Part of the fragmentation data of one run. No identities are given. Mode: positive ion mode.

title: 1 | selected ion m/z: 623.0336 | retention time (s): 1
Ion m/z, int
393.972, 23
413.977, 13
415.972, 14
455.985, 19
475.995, 21
477.988, 38
540.006, 100
541.011, 14
558.018, 34
623.032, 92
END

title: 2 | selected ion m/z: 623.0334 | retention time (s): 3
Ion m/z, int
393.970, 19
413.976, 13
415.971, 12
455.988, 19
475.994, 22
477.987, 36
540.007, 100
541.008, 14
558.017, 36
623.031, 97
END

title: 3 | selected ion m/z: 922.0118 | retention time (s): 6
Ion m/z, int
223.141, 88
301.135, 100
359.937, 92
622.016, 100
END

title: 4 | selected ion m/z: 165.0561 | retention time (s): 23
Ion m/z, int
95.052, 46
96.056, 8
103.056, 87
104.061, 9
107.053, 6
110.072, 5
119.051, 26
120.082, 100
121.086, 14
123.044, 24
END

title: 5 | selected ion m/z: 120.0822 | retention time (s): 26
Ion m/z, int
102.050, 5
103.056, 100
104.057, 13
105.052, 5
109.079, 3
117.057, 3
118.064, 9
120.080, 11
END

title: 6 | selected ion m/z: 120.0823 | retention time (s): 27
Ion m/z, int
102.048, 7
103.009, 2
103.056, 100
104.059, 13
118.040, 3
118.067, 4
120.083, 14
END

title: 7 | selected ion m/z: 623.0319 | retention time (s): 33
Ion m/z, int
331.953, 16
393.967, 23
413.976, 15
415.973, 14
455.988, 20
475.991, 22
477.990, 41
540.005, 100
558.019, 31
623.035, 93
END

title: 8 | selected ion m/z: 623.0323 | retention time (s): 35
Ion m/z, int
331.956, 12
393.971, 25
413.975, 20
415.974, 13
455.988, 21
475.994, 24
477.991, 44
540.006, 100
558.018, 31
623.031, 87
END

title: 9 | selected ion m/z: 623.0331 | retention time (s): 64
Ion m/z, int
331.950, 13
393.969, 21
413.975, 11
455.986, 19
475.993, 22
477.988, 40
540.007, 100
541.012, 11
558.019, 38
623.032, 94
END

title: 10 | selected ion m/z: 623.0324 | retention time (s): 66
Ion m/z, int
331.954, 14
393.971, 23
413.981, 15
415.974, 15
455.985, 18
475.992, 23
477.990, 40
540.007, 100
558.017, 32
623.031, 88
END

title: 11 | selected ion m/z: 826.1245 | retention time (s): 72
Ion m/z, int
146.065, 4
188.072, 53
189.071, 4
205.096, 13
327.124, 3
621.918, 7
622.026, 100
623.034, 17
624.030, 4
644.003, 5
END

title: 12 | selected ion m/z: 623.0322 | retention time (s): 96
Ion m/z, int
331.954, 15
393.969, 27
413.975, 18
415.975, 15
455.986, 24
475.993, 29
477.989, 43
540.005, 100
558.018, 39
623.034, 99
END

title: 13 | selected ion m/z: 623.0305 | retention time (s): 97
Ion m/z, int
393.970, 24
413.977, 16
415.972, 17
455.987, 24
475.992, 23
477.989, 41
540.005, 100
541.006, 12
558.018, 36
623.032, 89
END

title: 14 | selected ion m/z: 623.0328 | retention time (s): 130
Ion m/z, int
393.969, 21
413.975, 13
415.972, 13
455.986, 21
475.993, 22
477.988, 42
540.005, 100
541.012, 13
558.017, 31
623.033, 91
END

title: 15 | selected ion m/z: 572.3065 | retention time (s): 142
Ion m/z, int
116.066, 10
195.101, 10
213.124, 100
214.126, 16
215.124, 7
235.146, 14
261.127, 8
263.140, 7
310.177, 50
311.180, 13
END

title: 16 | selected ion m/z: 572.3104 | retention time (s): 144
Ion m/z, int
126.059, 11
167.121, 8
195.111, 9
213.123, 100
214.123, 8
235.146, 9
236.142, 5
310.178, 62
311.122, 5
311.173, 11
END

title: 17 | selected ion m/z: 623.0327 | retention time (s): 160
Ion m/z, int
331.952, 16
393.971, 22
415.974, 16
455.987, 23
475.994, 23
477.988, 38
540.005, 100
541.011, 14
558.019, 33
623.029, 97
END

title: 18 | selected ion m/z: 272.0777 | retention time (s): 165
Ion m/z, int
125.007, 100
160.053, 61
164.059, 73
171.065, 38
180.065, 31
191.021, 39
252.175, 37
256.065, 43
257.074, 37
270.048, 52
END

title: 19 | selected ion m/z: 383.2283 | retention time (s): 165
Ion m/z, int
110.073, 8
116.069, 11
127.089, 32
141.113, 8
155.050, 10
155.081, 100
171.108, 10
192.107, 8
237.071, 9
245.092, 8
END

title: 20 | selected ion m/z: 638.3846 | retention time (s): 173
Ion m/z, int
115.088, 8
187.108, 9
198.124, 22
199.184, 10
226.120, 100
227.121, 13
297.156, 71
298.156, 11
412.219, 40
413.221, 13
END

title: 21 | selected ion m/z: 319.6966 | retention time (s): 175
Ion m/z, int
115.090, 19
116.070, 45
172.110, 14
187.111, 36
198.128, 38
199.182, 32
226.120, 100
227.174, 12
252.136, 11
297.146, 26
END

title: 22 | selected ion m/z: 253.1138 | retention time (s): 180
Ion m/z, int
110.057, 8
110.076, 9
129.104, 12
142.069, 8
154.072, 8
168.068, 30
170.115, 7
183.091, 100
184.086, 15
236.105, 7
END

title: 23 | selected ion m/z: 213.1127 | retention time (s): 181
Ion m/z, int
110.074, 100
136.086, 27
156.081, 17
166.063, 15
181.111, 21
185.065, 15
192.075, 30
195.094, 14
209.106, 40
211.140, 23
END

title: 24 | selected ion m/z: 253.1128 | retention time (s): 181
Ion m/z, int
110.074, 17
129.104, 6
142.066, 9
154.070, 17
162.049, 6
168.068, 39
169.065, 14
183.094, 100
184.094, 14
196.092, 6
END

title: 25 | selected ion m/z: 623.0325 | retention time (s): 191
Ion m/z, int
331.956, 13
393.969, 23
413.977, 16
455.988, 23
475.995, 23
477.989, 40
540.006, 100
541.009, 13
558.015, 31
623.034, 92
END

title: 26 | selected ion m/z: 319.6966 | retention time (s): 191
Ion m/z, int
115.090, 21
116.072, 43
120.080, 13
155.082, 13
187.111, 14
198.127, 49
199.185, 19
226.121, 100
227.175, 17
297.152, 27
END

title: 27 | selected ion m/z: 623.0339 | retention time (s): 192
Ion m/z, int
331.954, 13
393.971, 27
413.977, 18
415.973, 16
455.987, 23
475.995, 25
477.988, 42
540.006, 100
558.015, 41
623.031, 97
END

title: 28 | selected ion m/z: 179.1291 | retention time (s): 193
Ion m/z, int
110.042, 11
110.074, 100
111.076, 8
122.071, 8
129.101, 8
130.090, 10
134.066, 10
150.066, 12
156.081, 9
162.070, 13
END

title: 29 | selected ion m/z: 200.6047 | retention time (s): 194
Ion m/z, int
103.056, 40
110.074, 88
111.070, 6
120.082, 100
121.085, 12
150.067, 4
156.078, 55
157.078, 10
162.102, 5
176.082, 10
END

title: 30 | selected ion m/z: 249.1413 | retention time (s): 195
Ion m/z, int
110.075, 100
126.023, 14
129.106, 24
156.080, 22
166.056, 16
176.083, 52
186.120, 13
194.097, 38
209.141, 18
221.103, 74
END

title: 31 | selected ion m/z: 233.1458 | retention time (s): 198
Ion m/z, int
110.074, 100
116.074, 9
129.101, 7
138.066, 13
156.079, 34
162.073, 11
162.103, 28
166.064, 47
207.126, 38
208.134, 7
END

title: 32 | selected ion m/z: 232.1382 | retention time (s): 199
Ion m/z, int
110.072, 100
111.077, 9
116.074, 10
129.102, 9
138.069, 8
156.080, 9
162.105, 34
166.060, 32
207.127, 35
209.144, 7
END

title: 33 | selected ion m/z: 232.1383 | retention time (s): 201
Ion m/z, int
110.073, 100
129.109, 8
130.085, 8
156.077, 17
162.107, 40
166.065, 19
207.089, 8
207.124, 31
208.129, 9
217.108, 7
END

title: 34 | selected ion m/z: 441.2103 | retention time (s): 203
Ion m/z, int
110.071, 37
127.049, 23
129.104, 22
173.060, 20
197.126, 22
207.126, 19
214.122, 24
235.117, 100
273.135, 32
301.131, 34
END

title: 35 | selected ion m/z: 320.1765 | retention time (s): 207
Ion m/z, int
110.073, 100
129.105, 12
167.093, 45
169.101, 11
178.060, 28
187.110, 51
195.089, 63
215.104, 15
223.152, 16
269.161, 41
END

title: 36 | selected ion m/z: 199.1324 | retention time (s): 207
Ion m/z, int
110.073, 100
111.030, 5
111.057, 5
111.078, 6
120.075, 5
124.093, 4
129.103, 5
176.120, 14
181.075, 4
193.066, 5
END

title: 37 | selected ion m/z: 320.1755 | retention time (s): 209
Ion m/z, int
110.072, 100
116.074, 13
129.102, 27
167.096, 45
178.062, 28
187.108, 31
195.088, 53
223.155, 14
257.130, 14
269.160, 42
END

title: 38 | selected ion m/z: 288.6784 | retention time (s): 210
Ion m/z, int
110.074, 64
129.104, 9
156.076, 12
162.104, 16
166.062, 27
199.180, 13
207.126, 31
235.119, 100
236.122, 17
253.127, 12
END

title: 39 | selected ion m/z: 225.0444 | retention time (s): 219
Ion m/z, int
97.035, 6
137.068, 4
157.066, 11
174.080, 4
184.087, 7
191.001, 8
207.032, 14
209.013, 6
214.984, 5
225.043, 100
END

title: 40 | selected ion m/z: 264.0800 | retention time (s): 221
Ion m/z, int
95.062, 31
185.100, 33
197.037, 43
221.981, 22
226.072, 100
227.071, 24
240.062, 27
241.067, 66
242.078, 22
257.072, 28
END

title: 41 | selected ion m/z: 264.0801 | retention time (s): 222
Ion m/z, int
95.063, 43
126.025, 15
185.101, 22
197.037, 22
221.980, 23
226.073, 100
227.071, 18
240.059, 27
241.067, 65
242.069, 14
END

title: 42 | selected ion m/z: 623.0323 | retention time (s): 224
Ion m/z, int
393.968, 26
413.977, 12
415.970, 13
455.985, 17
475.994, 20
477.990, 37
540.005, 100
541.009, 13
558.017, 28
623.033, 96
END

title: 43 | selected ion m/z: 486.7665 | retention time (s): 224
Ion m/z, int
126.056, 16
136.077, 100
195.114, 11
235.146, 82
236.146, 12
287.148, 12
307.181, 20
355.702, 22
419.241, 13
456.259, 12
END

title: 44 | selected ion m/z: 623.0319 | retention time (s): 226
Ion m/z, int
331.952, 15
393.969, 24
413.975, 15
415.969, 14
455.988, 23
475.991, 22
477.989, 40
540.005, 100
558.016, 35
623.033, 97
END

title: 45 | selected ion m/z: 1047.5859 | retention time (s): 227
Ion m/z, int
335.237, 37
460.249, 100
461.250, 30
462.267, 89
478.263, 84
479.260, 25
480.277, 80
496.270, 63
514.284, 66
516.292, 27
END

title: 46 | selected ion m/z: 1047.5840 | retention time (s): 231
Ion m/z, int
255.211, 40
460.250, 38
478.261, 61
479.265, 19
496.272, 56
497.274, 18
514.281, 71
515.285, 20
532.292, 100
533.296, 29
END

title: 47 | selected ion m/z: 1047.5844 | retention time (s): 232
Ion m/z, int
255.211, 44
460.250, 38
462.265, 79
478.260, 52
480.274, 41
496.271, 39
498.286, 28
514.283, 58
532.293, 100
533.295, 30
END

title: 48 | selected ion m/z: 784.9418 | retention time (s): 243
Ion m/z, int
337.252, 20
462.266, 100
463.271, 30
480.277, 43
498.285, 24
502.261, 13
520.270, 23
538.281, 98
539.283, 33
540.282, 12
END

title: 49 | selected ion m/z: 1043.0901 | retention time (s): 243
Ion m/z, int
462.266, 85
463.272, 27
480.279, 80
498.288, 100
499.292, 33
516.299, 70
538.281, 99
539.283, 30
1031.593, 66
1032.596, 36
END

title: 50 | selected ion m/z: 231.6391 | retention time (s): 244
Ion m/z, int
105.072, 15
119.088, 12
121.090, 11
126.023, 100
159.120, 22
171.120, 16
199.147, 22
211.145, 13
213.157, 14
225.161, 12
END

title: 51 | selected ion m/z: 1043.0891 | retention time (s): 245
Ion m/z, int
462.267, 88
480.277, 81
481.281, 26
498.284, 93
499.289, 29
516.300, 59
538.280, 100
539.282, 28
1031.594, 66
1032.600, 41
END

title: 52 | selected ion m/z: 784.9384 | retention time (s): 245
Ion m/z, int
337.252, 18
462.267, 100
463.272, 25
480.278, 39
481.283, 13
498.284, 22
520.270, 25
538.281, 98
539.285, 30
540.285, 11
END

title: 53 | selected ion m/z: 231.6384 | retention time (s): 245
Ion m/z, int
108.013, 17
126.023, 100
147.119, 13
159.119, 16
181.107, 16
198.141, 15
199.145, 13
211.145, 11
214.170, 13
225.165, 11
END

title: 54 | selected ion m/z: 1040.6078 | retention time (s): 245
Ion m/z, int
462.267, 71
463.269, 25
480.278, 75
498.288, 83
499.290, 29
516.297, 61
538.281, 100
539.282, 31
1031.594, 68
1032.592, 41
END

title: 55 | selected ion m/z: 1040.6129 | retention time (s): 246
Ion m/z, int
462.265, 72
480.277, 78
481.278, 28
498.286, 86
499.292, 33
516.299, 67
538.281, 100
539.282, 26
1031.593, 75
1032.600, 42
END

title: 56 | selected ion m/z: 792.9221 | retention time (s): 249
Ion m/z, int
337.247, 28
462.265, 100
463.265, 26
464.258, 9
480.275, 37
481.281, 10
498.289, 15
500.180, 7
500.219, 12
538.280, 22
END

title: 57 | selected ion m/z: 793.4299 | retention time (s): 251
Ion m/z, int
337.250, 29
462.267, 100
463.270, 37
464.265, 9
480.275, 40
481.282, 13
498.290, 21
500.208, 11
516.302, 7
538.279, 27
END

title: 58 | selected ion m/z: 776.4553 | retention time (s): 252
Ion m/z, int
337.252, 16
338.254, 5
462.266, 100
463.270, 32
464.267, 10
480.276, 42
481.280, 14
498.287, 27
499.290, 9
516.298, 10
END

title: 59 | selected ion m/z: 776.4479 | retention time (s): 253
Ion m/z, int
337.251, 16
462.265, 100
463.269, 31
464.268, 9
480.276, 41
481.279, 13
482.276, 4
498.287, 26
499.291, 9
516.298, 9
END

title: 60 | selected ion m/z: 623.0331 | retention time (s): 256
Ion m/z, int
393.971, 21
413.976, 14
415.972, 15
455.986, 22
475.992, 23
477.989, 39
540.006, 94
541.008, 12
558.017, 35
623.032, 100
END

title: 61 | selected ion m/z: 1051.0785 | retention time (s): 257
Ion m/z, int
462.269, 72
480.277, 70
481.287, 19
498.287, 72
499.291, 26
516.298, 54
538.283, 100
539.284, 27
1031.595, 33
1032.602, 22
END

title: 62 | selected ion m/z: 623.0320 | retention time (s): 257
Ion m/z, int
331.954, 13
393.969, 22
413.977, 17
415.972, 15
455.988, 21
475.993, 21
477.988, 42
540.006, 98
558.018, 35
623.032, 100
END

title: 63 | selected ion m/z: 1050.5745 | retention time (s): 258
Ion m/z, int
462.265, 54
463.269, 21
480.275, 58
498.290, 70
499.291, 21
516.296, 54
538.281, 100
539.287, 26
1031.592, 31
1032.598, 16
END

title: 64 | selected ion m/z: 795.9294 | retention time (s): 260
Ion m/z, int
337.250, 14
462.263, 100
463.271, 31
480.277, 27
481.279, 15
498.276, 14
520.273, 21
538.276, 68
539.287, 19
560.261, 23
END

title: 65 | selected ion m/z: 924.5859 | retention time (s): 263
Ion m/z, int
319.240, 9
337.254, 18
462.266, 100
463.269, 39
464.274, 11
480.278, 45
481.269, 16
498.256, 9
498.289, 11
922.026, 31
END

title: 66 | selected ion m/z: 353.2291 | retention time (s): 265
Ion m/z, int
96.057, 7
107.087, 12
145.094, 8
159.120, 12
184.068, 7
195.105, 10
227.180, 15
335.220, 7
351.203, 7
353.227, 100
END

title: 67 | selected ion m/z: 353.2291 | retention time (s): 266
Ion m/z, int
105.040, 6
105.073, 6
107.087, 10
135.080, 7
146.103, 6
157.101, 12
168.073, 6
183.119, 7
211.153, 8
353.227, 100
END

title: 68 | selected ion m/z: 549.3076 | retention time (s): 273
Ion m/z, int
184.076, 81
213.164, 18
227.181, 19
253.195, 40
379.292, 20
397.307, 68
398.312, 24
415.320, 100
416.323, 24
433.330, 25
END

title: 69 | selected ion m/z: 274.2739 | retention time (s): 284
Ion m/z, int
102.094, 3
106.086, 10
135.085, 3
195.123, 3
212.241, 4
230.245, 6
231.252, 2
256.262, 17
257.271, 5
274.272, 100
END

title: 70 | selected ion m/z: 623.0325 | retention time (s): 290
Ion m/z, int
331.952, 12
393.970, 22
413.972, 16
415.971, 14
455.985, 20
475.997, 26
477.989, 39
540.004, 96
558.017, 35
623.031, 100
END

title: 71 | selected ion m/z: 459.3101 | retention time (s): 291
Ion m/z, int
120.087, 13
143.085, 12
157.100, 11
184.077, 12
213.167, 14
227.179, 12
281.219, 11
425.318, 14
443.310, 18
459.307, 100
END

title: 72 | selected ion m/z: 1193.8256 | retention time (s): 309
Ion m/z, int
413.265, 100
414.268, 31
415.273, 5
431.275, 18
432.275, 4
454.289, 6
455.292, 2
803.545, 40
804.547, 18
805.546, 5
END

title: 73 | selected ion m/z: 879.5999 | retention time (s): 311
Ion m/z, int
409.255, 4
431.317, 5
432.310, 3
455.268, 12
456.268, 4
459.309, 16
489.318, 100
490.325, 32
491.328, 5
507.317, 3
END

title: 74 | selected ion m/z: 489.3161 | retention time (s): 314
Ion m/z, int
147.119, 6
184.071, 21
227.114, 5
413.264, 6
414.266, 6
427.310, 11
445.309, 6
471.284, 6
471.317, 8
489.320, 100
END

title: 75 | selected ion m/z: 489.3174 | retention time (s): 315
Ion m/z, int
110.071, 10
116.074, 12
120.081, 27
121.089, 9
184.075, 32
235.126, 8
246.154, 9
427.216, 9
471.276, 8
489.324, 100
END

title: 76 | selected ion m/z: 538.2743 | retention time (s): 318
Ion m/z, int
148.005, 100
184.073, 67
395.246, 17
413.265, 36
414.270, 14
441.327, 41
442.333, 12
484.257, 40
485.256, 11
502.261, 27
END

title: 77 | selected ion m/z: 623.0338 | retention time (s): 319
Ion m/z, int
331.953, 15
393.968, 24
413.982, 11
415.971, 15
455.988, 22
475.994, 24
477.989, 42
540.005, 100
558.017, 42
623.032, 93
END

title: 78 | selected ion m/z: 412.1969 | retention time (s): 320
Ion m/z, int
129.103, 24
130.087, 58
147.115, 30
185.099, 39
267.048, 100
299.074, 100
300.076, 30
392.064, 50
409.345, 41
410.340, 23
END

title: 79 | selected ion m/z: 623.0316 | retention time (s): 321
Ion m/z, int
331.955, 10
393.967, 21
413.979, 15
415.974, 14
455.989, 19
475.996, 22
477.990, 38
540.007, 93
558.016, 24
623.032, 100
END

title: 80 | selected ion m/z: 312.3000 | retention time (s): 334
Ion m/z, int
109.102, 7
184.067, 8
212.235, 76
213.220, 9
213.238, 10
251.248, 12
252.252, 7
294.293, 24
296.296, 8
312.301, 100
END

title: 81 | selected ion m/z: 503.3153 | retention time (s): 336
Ion m/z, int
104.111, 15
148.044, 28
152.039, 93
153.051, 14
184.072, 34
265.240, 16
265.257, 15
306.278, 22
352.284, 100
353.285, 17
END

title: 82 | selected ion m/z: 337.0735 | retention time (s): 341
Ion m/z, int
109.106, 11
138.112, 14
184.074, 14
225.054, 10
227.014, 13
238.254, 100
239.256, 13
277.267, 28
320.304, 56
321.309, 12
END

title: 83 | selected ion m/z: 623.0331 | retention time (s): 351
Ion m/z, int
331.953, 14
393.968, 20
413.977, 19
415.972, 18
455.987, 23
475.993, 24
477.991, 46
540.005, 100
558.017, 33
623.031, 96
END

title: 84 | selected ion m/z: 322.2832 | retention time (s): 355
Ion m/z, int
126.050, 2
126.068, 8
139.075, 12
140.080, 3
252.268, 7
253.271, 1
266.247, 1
280.265, 2
294.289, 3
322.284, 100
END

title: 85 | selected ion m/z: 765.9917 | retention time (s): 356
Ion m/z, int
104.110, 54
105.110, 7
184.074, 35
459.250, 54
460.246, 11
496.342, 24
518.319, 100
519.324, 22
520.328, 9
544.340, 7
END

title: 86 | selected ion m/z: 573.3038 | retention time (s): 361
Ion m/z, int
104.109, 6
109.104, 4
155.015, 13
184.044, 6
184.074, 17
313.205, 7
313.271, 100
314.276, 16
445.263, 11
446.287, 3
END

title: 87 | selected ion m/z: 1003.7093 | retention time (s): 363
Ion m/z, int
104.109, 30
184.075, 26
482.359, 100
483.364, 30
484.361, 5
504.341, 5
522.354, 66
523.358, 21
524.359, 3
1003.718, 7
END

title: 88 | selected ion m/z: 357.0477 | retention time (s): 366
Ion m/z, int
106.081, 16
107.088, 19
268.983, 23
285.008, 18
324.990, 46
340.359, 80
341.017, 20
342.994, 100
344.001, 46
344.982, 18
END

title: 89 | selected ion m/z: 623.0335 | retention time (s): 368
Ion m/z, int
184.074, 35
393.969, 20
413.974, 12
415.970, 16
455.987, 22
475.993, 20
477.990, 35
540.007, 100
558.021, 34
623.029, 86
END

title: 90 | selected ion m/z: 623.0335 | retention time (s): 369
Ion m/z, int
184.074, 53
393.969, 27
413.976, 18
455.986, 16
475.992, 26
477.988, 38
540.007, 100
541.005, 16
558.017, 30
623.030, 97
END

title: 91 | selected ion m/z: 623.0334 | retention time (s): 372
Ion m/z, int
184.075, 22
331.950, 16
393.970, 23
455.987, 18
475.994, 19
477.989, 45
540.006, 98
541.001, 17
558.020, 28
623.032, 100
END

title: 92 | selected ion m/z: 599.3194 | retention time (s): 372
Ion m/z, int
98.986, 4
125.002, 4
155.013, 6
184.074, 100
185.077, 11
339.290, 31
340.291, 7
341.293, 2
471.282, 4
END

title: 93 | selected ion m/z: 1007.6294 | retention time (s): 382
Ion m/z, int
104.107, 10
184.074, 71
341.303, 84
342.303, 16
464.317, 11
482.322, 35
483.331, 12
524.371, 100
525.374, 29
526.289, 31
END

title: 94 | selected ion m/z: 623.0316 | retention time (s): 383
Ion m/z, int
184.074, 88
393.966, 28
413.977, 24
415.971, 16
455.986, 23
475.992, 23
477.992, 46
540.006, 100
558.014, 40
623.036, 98
END

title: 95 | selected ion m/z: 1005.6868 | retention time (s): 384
Ion m/z, int
104.109, 12
184.074, 31
185.077, 2
341.302, 3
487.277, 2
506.358, 4
524.370, 100
525.374, 32
526.374, 5
546.351, 3
END

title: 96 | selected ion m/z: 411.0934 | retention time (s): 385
Ion m/z, int
130.049, 16
184.076, 16
225.056, 10
226.043, 13
227.029, 8
229.014, 7
376.334, 8
408.309, 6
409.348, 6
411.092, 100
END

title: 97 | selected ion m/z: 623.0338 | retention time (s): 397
Ion m/z, int
265.009, 44
283.019, 100
341.303, 94
443.249, 46
461.262, 20
475.993, 20
477.991, 33
540.005, 75
558.017, 25
623.035, 71
END

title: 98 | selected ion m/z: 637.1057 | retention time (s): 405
Ion m/z, int
104.113, 5
111.122, 6
124.999, 7
166.138, 5
167.056, 5
168.060, 5
184.074, 100
185.079, 11
534.950, 7
637.109, 56
END

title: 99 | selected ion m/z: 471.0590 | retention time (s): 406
Ion m/z, int
98.988, 8
137.041, 9
155.011, 15
184.074, 34
297.260, 14
313.273, 100
314.274, 38
315.275, 9
344.966, 9
471.057, 9
END

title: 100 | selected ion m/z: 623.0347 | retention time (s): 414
Ion m/z, int
184.073, 76
393.968, 21
413.980, 16
415.968, 16
455.982, 15
475.992, 20
477.988, 32
540.006, 100
558.019, 28
623.032, 92
END

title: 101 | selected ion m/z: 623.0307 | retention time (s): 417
Ion m/z, int
184.076, 29
393.965, 24
415.976, 19
455.990, 26
475.993, 30
477.992, 50
540.005, 100
558.015, 33
621.077, 17
623.033, 84
END

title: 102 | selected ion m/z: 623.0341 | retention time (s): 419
Ion m/z, int
184.074, 24
331.956, 15
393.967, 28
413.973, 15
455.987, 26
475.997, 27
477.985, 35
540.005, 100
558.019, 32
623.029, 88
END

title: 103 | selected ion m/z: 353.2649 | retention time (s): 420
Ion m/z, int
125.003, 22
133.068, 8
147.122, 5
184.074, 100
185.078, 16
262.242, 5
264.264, 38
265.276, 9
351.291, 5
353.261, 9
END

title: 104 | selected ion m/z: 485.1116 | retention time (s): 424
Ion m/z, int
184.070, 4
225.047, 4
226.042, 4
227.041, 5
263.040, 5
299.061, 4
301.061, 5
319.111, 4
375.172, 5
485.111, 100
END

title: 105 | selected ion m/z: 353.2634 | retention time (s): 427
Ion m/z, int
125.002, 29
184.075, 100
185.084, 11
256.265, 8
264.222, 8
264.271, 27
265.270, 20
303.021, 9
331.213, 8
353.266, 25
END

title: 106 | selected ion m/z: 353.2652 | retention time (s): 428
Ion m/z, int
115.057, 6
119.055, 10
125.001, 19
184.074, 100
185.080, 14
190.121, 7
264.265, 45
265.264, 12
266.281, 9
285.003, 8
END

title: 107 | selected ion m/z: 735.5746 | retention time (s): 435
Ion m/z, int
184.033, 3
184.073, 37
185.076, 5
186.081, 2
325.210, 3
377.276, 2
379.281, 100
380.286, 25
381.278, 3
END

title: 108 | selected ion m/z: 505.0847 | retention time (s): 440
Ion m/z, int
167.056, 50
168.058, 10
184.072, 8
400.990, 14
401.983, 10
402.967, 16
418.993, 100
419.980, 19
419.997, 19
420.993, 20
END

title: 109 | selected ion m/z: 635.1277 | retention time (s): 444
Ion m/z, int
133.105, 5
167.064, 10
184.073, 22
186.075, 8
259.174, 6
325.202, 5
351.224, 15
352.222, 6
556.163, 6
635.129, 100
END

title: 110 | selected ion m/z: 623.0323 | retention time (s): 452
Ion m/z, int
393.969, 22
413.974, 16
415.977, 10
455.985, 16
475.996, 20
477.991, 35
540.002, 75
540.996, 11
558.019, 30
623.034, 100
END

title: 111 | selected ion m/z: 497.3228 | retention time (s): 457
Ion m/z, int
95.089, 5
98.986, 18
155.009, 10
157.025, 6
184.073, 22
185.078, 7
325.280, 11
325.310, 16
341.304, 100
342.304, 29
END

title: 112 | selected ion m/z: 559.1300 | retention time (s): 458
Ion m/z, int
223.064, 2
224.060, 1
225.059, 2
226.048, 2
227.028, 2
299.064, 1
301.060, 3
357.069, 2
358.073, 2
559.130, 100
END

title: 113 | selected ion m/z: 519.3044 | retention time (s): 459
Ion m/z, int
160.998, 33
176.995, 20
179.009, 100
184.077, 42
195.005, 19
299.061, 23
341.302, 64
342.305, 24
443.246, 27
461.263, 36
END

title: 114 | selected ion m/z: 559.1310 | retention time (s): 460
Ion m/z, int
125.846, 4
166.091, 4
184.073, 7
224.064, 4
225.061, 4
286.015, 4
301.068, 5
501.294, 4
557.403, 4
559.137, 100
END

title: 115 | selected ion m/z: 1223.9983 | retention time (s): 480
Ion m/z, int
423.321, 100
424.322, 27
425.328, 3
441.332, 34
442.340, 8
443.334, 2
464.344, 7
465.349, 3
823.653, 3
824.656, 2
END

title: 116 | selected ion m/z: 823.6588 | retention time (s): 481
Ion m/z, int
184.074, 53
423.324, 100
424.328, 28
425.341, 5
441.330, 34
442.340, 8
464.342, 6
641.510, 12
642.513, 5
765.496, 7
END

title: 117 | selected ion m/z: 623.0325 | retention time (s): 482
Ion m/z, int
393.971, 17
413.974, 17
415.970, 16
455.986, 18
475.995, 21
477.985, 31
540.009, 100
541.009, 13
558.022, 28
623.031, 81
END

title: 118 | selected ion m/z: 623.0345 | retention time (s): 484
Ion m/z, int
393.971, 31
413.968, 15
415.978, 16
455.988, 30
475.996, 27
477.981, 48
540.008, 90
540.998, 13
558.017, 45
623.034, 100
END

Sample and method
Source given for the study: animalia
Mass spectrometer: maXis
Preparation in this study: Bile extracts, positive mode LC-MS/MS on a Bruker maXis instrument.
This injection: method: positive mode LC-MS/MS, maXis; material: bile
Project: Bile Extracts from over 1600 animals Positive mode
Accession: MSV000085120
